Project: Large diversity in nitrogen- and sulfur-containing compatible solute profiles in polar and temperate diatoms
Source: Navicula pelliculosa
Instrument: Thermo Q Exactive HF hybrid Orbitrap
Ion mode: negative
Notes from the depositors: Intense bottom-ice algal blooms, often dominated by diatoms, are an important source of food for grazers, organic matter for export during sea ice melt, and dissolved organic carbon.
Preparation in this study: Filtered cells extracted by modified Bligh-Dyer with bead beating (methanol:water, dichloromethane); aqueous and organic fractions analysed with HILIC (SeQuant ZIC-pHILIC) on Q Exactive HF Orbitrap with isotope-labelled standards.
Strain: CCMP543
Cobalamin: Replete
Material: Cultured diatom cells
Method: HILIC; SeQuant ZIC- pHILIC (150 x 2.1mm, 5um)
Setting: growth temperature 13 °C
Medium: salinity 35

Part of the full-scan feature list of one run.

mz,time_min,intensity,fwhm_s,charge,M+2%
61.987,0.08,4.3e7,3,-,-
83.024,0.08,2.1e7,3,-,-
107.035,0.08,1.9e7,5,-,-
68.013,0.08,1.1e7,5,-,-
122.035,0.08,8.8e6,3,-,-
131.035,0.08,6.9e6,3,-,-
85.998,0.08,6.7e6,3,-,-
82.029,0.08,5.5e6,5,-,-
108.019,0.08,4.4e6,5,-,-
86.024,0.08,3.7e6,3,-,-
98.024,0.08,3.2e6,3,-,-
69.008,0.08,2.9e6,3,-,-
96.008,0.08,2.6e6,3,-,-
75.008,0.08,1.6e6,3,-,-
114.019,0.08,1.4e6,3,-,-
72.992,0.08,1.3e6,3,-,-
74.024,0.08,1.1e6,3,-,-
110.024,0.08,1.1e6,5,-,-
100.003,0.08,8.4e5,3,-,-
154.061,0.08,8.0e5,6,-,-
100.039,0.08,7.7e5,3,-,-
164.082,0.08,7.2e5,5,-,-
116.927,0.10,3.7e7,4,-,-
88.039,0.10,3.3e7,3,-,-
156.012,0.10,2.3e7,4,1,5
60.008,0.10,1.1e7,10,-,-
80.964,0.10,1.0e7,3,-,-
134.894,0.10,1.0e7,3,-,-
96.959,0.10,6.3e6,4,-,-
71.013,0.10,5.7e6,4,-,-
117.928,0.10,4.1e6,3,-,-
85.028,0.10,3.6e6,4,-,-
136.891,0.10,3.2e6,3,-,-
184.007,0.10,2.2e6,4,1,4
114.933,0.10,1.8e6,3,-,-
99.925,0.10,1.2e6,4,-,-
118.926,0.10,1.1e6,3,-,-
115.003,0.10,1.1e6,4,-,-
112.998,0.10,1.0e6,12,-,-
87.008,0.10,7.8e5,4,-,-
88.987,0.10,7.8e5,5,-,-
73.028,0.10,7.7e5,4,-,-
72.008,0.10,7.5e5,3,-,-
283.265,0.16,1.3e6,158,-,-
61.000,0.16,1.3e6,16,-,-
60.983,0.24,7.6e5,5,-,-
60.967,0.24,7.5e5,14,-,-
61.016,0.24,7.0e5,10,-,-
107.035,0.26,1.2e6,7,-,-
106.040,0.27,7.0e6,7,1,-
212.075,0.32,1.2e8,20,1,4
60.983,0.32,1.3e6,15,-,-
106.040,0.49,1.1e7,4,1,-
61.987,0.49,5.2e6,10,-,-
107.035,0.49,1.5e6,4,-,-
132.056,0.49,1.2e6,4,-,-
91.029,0.49,1.1e6,4,-,-
120.056,0.49,9.8e5,4,-,-
130.040,0.49,8.5e5,7,-,-
121.051,0.49,7.0e5,5,-,-
60.983,0.54,1.3e6,7,-,-
61.000,0.62,1.2e6,11,-,-
61.000,0.67,1.2e6,21,-,-
61.017,0.68,8.9e5,8,-,-
60.983,0.72,1.1e6,16,-,-
61.987,0.84,5.2e6,7,-,-
61.987,0.92,5.3e6,6,-,-
106.040,0.92,3.5e6,6,-,-
60.983,0.93,1.2e6,19,-,-
61.001,0.96,1.2e6,25,-,-
106.040,1.04,1.7e7,4,1,-
107.035,1.04,2.4e6,4,-,-
83.024,1.04,2.3e6,4,-,-
91.029,1.04,2.2e6,3,-,-
82.040,1.04,2.2e6,4,-,-
109.040,1.04,2.1e6,4,-,-
65.013,1.04,2.0e6,4,-,-
132.056,1.04,1.4e6,4,-,-
92.024,1.04,1.4e6,4,-,-
145.051,1.04,1.3e6,4,-,-
105.045,1.04,9.0e5,4,-,-
120.056,1.04,8.5e5,7,-,-
136.051,1.04,7.7e5,5,-,-
163.062,1.04,7.6e5,7,-,-
133.051,1.04,7.4e5,6,-,-
61.987,1.07,5.0e6,9,-,-
60.983,1.16,1.0e6,6,-,-
61.987,1.21,5.1e6,8,-,-
60.983,1.22,1.1e6,3,-,-
60.967,1.25,8.5e5,14,-,-
106.040,1.32,7.1e6,6,-,-
83.024,1.32,2.3e6,5,-,-
107.035,1.32,1.3e6,6,-,-
109.040,1.32,1.2e6,6,-,-
82.040,1.32,9.6e5,7,-,-
91.029,1.32,8.9e5,4,-,-
65.013,1.32,8.4e5,6,-,-
61.002,1.33,1.0e6,8,-,-
61.987,1.38,5.1e6,12,-,-
60.967,1.40,7.2e5,6,-,-
60.983,1.43,1.1e6,14,-,-
61.000,1.47,1.2e6,32,-,-
106.040,1.51,5.1e6,5,-,-
82.040,1.51,7.4e5,4,-,-
91.029,1.51,7.1e5,5,-,-
61.987,1.52,4.9e6,4,-,-
60.967,1.57,7.4e5,6,-,-
255.233,1.58,1.4e6,432,-,-
61.987,1.63,4.9e6,14,-,-
61.001,1.68,1.3e6,33,-,-
283.022,1.68,9.0e5,7,-,-
60.983,1.71,1.3e6,32,-,-
247.170,1.77,1.7e6,6,1,-
211.018,1.80,4.7e6,7,1,5
60.983,1.80,1.1e6,11,-,-
199.170,1.82,2.6e7,7,1,-
83.024,1.82,1.9e6,6,-,-
61.001,1.82,1.2e6,6,-,-
109.040,1.82,9.7e5,5,-,-
106.040,1.83,6.3e6,5,1,-
61.987,1.83,4.9e6,7,-,-
107.035,1.83,9.2e5,7,-,-
82.040,1.83,8.7e5,5,-,-
91.029,1.83,7.5e5,5,-,-
185.154,1.85,7.6e5,7,-,-
60.967,1.88,7.8e5,5,-,-
171.138,1.89,7.4e6,6,1,-
157.123,1.94,3.4e7,6,1,-
116.927,1.94,2.4e6,13,-,-
60.983,1.94,1.1e6,6,-,-
208.073,1.94,1.1e6,6,1,-
242.991,1.94,9.0e5,10,-,-
61.987,2.00,5.7e6,10,-,-
143.107,2.02,1.3e7,7,1,-
61.001,2.05,1.0e6,6,-,-
60.983,2.06,1.3e6,11,-,-
129.091,2.14,3.1e6,6,1,-
61.987,2.20,4.9e6,12,-,-
106.040,2.20,4.2e6,7,-,-
107.035,2.20,8.2e5,7,-,-
165.978,2.20,7.4e5,11,-,-
61.001,2.23,1.2e6,16,-,-
149.060,2.26,3.8e6,7,1,-
203.064,2.26,1.8e6,12,1,5
115.075,2.34,1.0e7,6,1,-
61.987,2.35,5.1e6,6,-,-
159.084,2.35,2.1e6,9,-,-
60.983,2.37,1.2e6,20,-,-
131.070,2.37,7.6e5,7,-,-
211.018,2.40,1.2e6,8,-,-
106.040,2.41,2.6e6,7,-,-
60.983,2.47,1.2e6,9,-,-
61.987,2.49,4.9e6,11,-,-
249.977,2.52,8.7e5,364,-,-
60.983,2.55,1.3e6,18,-,-
61.003,2.55,7.1e5,6,-,-
106.040,2.57,9.1e6,4,-,-
83.024,2.57,2.1e6,4,-,-
107.035,2.57,1.5e6,4,-,-
109.040,2.57,1.5e6,4,-,-
82.040,2.57,1.2e6,4,-,-
91.029,2.57,1.0e6,5,-,-
132.056,2.57,1.0e6,4,-,-
65.013,2.57,8.4e5,6,-,-
195.023,2.60,1.1e7,6,1,5
61.000,2.60,1.3e6,34,-,-
237.124,2.63,7.7e5,8,-,-
101.060,2.64,5.8e6,5,1,-
227.140,2.64,7.5e5,7,-,-
297.135,2.66,1.0e6,6,1,-
121.028,2.67,6.7e6,4,1,-
61.987,2.67,5.0e6,4,-,-
109.040,2.67,1.0e6,8,-,-
91.021,2.69,6.8e7,4,1,3
131.061,2.69,1.1e7,11,1,-
74.990,2.69,7.8e6,4,-,-
92.021,2.69,3.6e6,4,1,-
93.000,2.69,1.5e6,4,-,-
209.045,2.69,1.1e6,4,-,-
318.102,2.69,8.7e5,4,-,-
60.967,2.69,8.3e5,8,-,-
159.102,2.69,8.1e5,4,-,-
163.033,2.70,1.4e7,5,1,5
85.028,2.70,1.0e6,4,-,-
121.075,2.70,9.9e5,4,-,-
87.044,2.70,8.3e5,5,-,-
129.055,2.70,7.8e5,4,-,-
147.056,2.71,2.1e6,12,1,-
106.040,2.73,7.8e6,4,1,-
107.035,2.73,1.7e6,9,-,-
132.056,2.73,1.2e6,6,-,-
120.056,2.73,8.3e5,5,-,-
105.045,2.73,7.7e5,5,-,-
61.001,2.74,1.2e6,11,-,-
60.983,2.78,1.1e6,7,-,-
61.987,2.81,4.8e6,7,-,-
60.984,2.90,8.5e5,6,-,-
96.959,2.96,8.9e5,4,-,-
60.983,2.98,1.1e6,9,-,-
106.040,3.01,4.2e6,6,1,-
